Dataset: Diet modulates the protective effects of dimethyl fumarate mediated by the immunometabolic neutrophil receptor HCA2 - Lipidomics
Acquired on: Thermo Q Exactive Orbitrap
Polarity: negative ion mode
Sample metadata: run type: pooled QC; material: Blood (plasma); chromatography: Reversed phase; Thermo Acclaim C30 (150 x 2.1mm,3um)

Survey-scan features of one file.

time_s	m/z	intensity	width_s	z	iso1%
1931	1037.8259	3.7e4	70	-	-
1931	888.5983	3.7e4	21	1	50
1976	700.4424	6.0e4	194	-	-
1977	826.5832	6.0e4	258	-	-
1989	420.8413	1.0e5	271	-	-
1990	978.7593	4.0e4	259	-	-
1999	575.8640	4.9e4	610	-	-
2015	657.8667	5.2e4	479	-	-
2031	983.7889	4.1e4	28	-	-
2061	861.8272	4.0e4	61	-	-
2063	743.4917	8.3e4	42	-	-
2063	854.6144	4.3e4	199	-	-
2063	688.4301	3.7e4	21	-	-
2065	638.3369	5.2e4	45	-	-
2065	684.7470	3.8e4	28	-	-
2065	672.4111	3.6e4	44	-	-
2075	566.9007	4.5e4	11	-	-
2079	997.8291	4.6e4	79	-	-
2103	998.8214	3.5e4	95	-	-
2106	731.8832	5.2e4	5	-	-
2122	793.8393	4.0e4	180	-	-
2123	686.4259	3.2e5	64	1	49
2123	676.3970	3.1e5	19	1	43
2123	704.4284	2.3e5	19	1	45
2123	714.4573	2.1e5	107	1	45
2123	648.3657	1.9e5	16	1	39
2123	352.8537	1.9e5	14	-	-
2123	658.3946	1.9e5	17	1	43
2123	571.8501	1.8e5	12	1	22
2123	732.4598	1.6e5	46	1	44
2123	770.5200	1.2e5	151	1	45
2123	557.8344	1.2e5	14	-	-
2123	760.4910	1.2e5	46	-	-
2123	585.8656	9.8e4	11	-	-
2123	700.4780	9.7e4	104	1	42
2123	428.0696	8.3e4	16	-	-
2123	788.5224	8.1e4	15	1	49
2123	643.8519	8.1e4	511	-	-
2123	551.7850	7.4e4	7	-	-
2123	537.7692	6.8e4	8	-	-
2123	779.8271	6.8e4	575	-	-
2123	672.4462	6.8e4	12	1	47
2123	483.7971	6.3e4	10	-	-
2123	762.4893	5.4e4	16	1	32
2123	756.5408	5.3e4	17	-	-
2123	690.4490	5.3e4	81	1	51
2123	718.4807	5.1e4	11	1	46
2123	605.7570	4.8e4	35	-	-
2123	488.8288	4.8e4	23	-	-
2123	502.8450	4.8e4	27	-	-
2123	553.8397	4.7e4	9	-	-
2123	656.7157	4.7e4	8	-	-
2123	619.7724	4.7e4	44	-	-
2123	570.8335	4.4e4	45	-	-
2123	844.5845	4.4e4	23	-	-
2123	581.8711	4.3e4	12	-	-
2123	728.4733	4.2e4	324	-	-
2123	701.4455	4.0e4	11	-	-
2123	553.8039	3.7e4	5	-	-
2123	692.7922	3.7e4	23	-	-
2123	882.6457	3.7e4	104	1	49
2123	569.8546	3.7e4	9	-	-
2123	521.8921	3.6e4	174	-	-
2123	662.3823	3.5e4	9	-	-
2125	816.5534	6.0e4	19	-	-
2145	799.5543	4.1e4	104	-	-
2149	679.3972	4.6e4	36	-	-
2156	1408.7366	3.6e4	16	-	-
2159	434.8932	3.6e4	201	-	-
2159	556.8164	3.6e4	73	-	-
2163	910.7719	3.9e4	111	-	-
2165	670.7317	6.1e4	15	-	-
2166	624.8043	4.9e4	246	-	-
2168	725.8529	4.9e4	93	-	-
2168	638.8213	4.7e4	54	-	-
2169	742.4889	1.4e5	491	-	-
2170	688.7411	4.0e4	68	-	-
2175	827.5859	3.9e4	68	-	-
2175	756.5043	3.8e4	41	-	-
2181	634.8891	3.9e4	14	-	-
2182	915.8016	4.5e4	169	-	-
2182	674.7256	3.9e4	35	-	-
2194	728.5093	5.9e4	124	-	-
2195	798.5513	7.7e4	83	-	-
2195	567.8554	6.7e4	14	-	-
2195	761.4939	5.4e4	62	-	-
2195	380.8848	4.2e4	9	-	-
2197	438.0986	1.1e5	490	-	-
2197	434.8568	6.9e4	280	-	-
2197	662.4171	3.7e4	10	-	-
2203	928.8359	8.1e5	10	1	14
2203	996.8233	7.4e5	10	1	16
2203	602.9142	6.5e5	87	1	16
2203	806.8763	6.4e5	10	1	12
2203	738.8892	6.1e5	25	1	15
2203	1064.8106	5.8e5	10	1	24
2203	874.8641	5.6e5	10	1	13
2203	942.8514	5.5e5	10	1	14
2203	670.9024	5.4e5	891	1	14
2203	452.9228	4.7e5	11	-	-
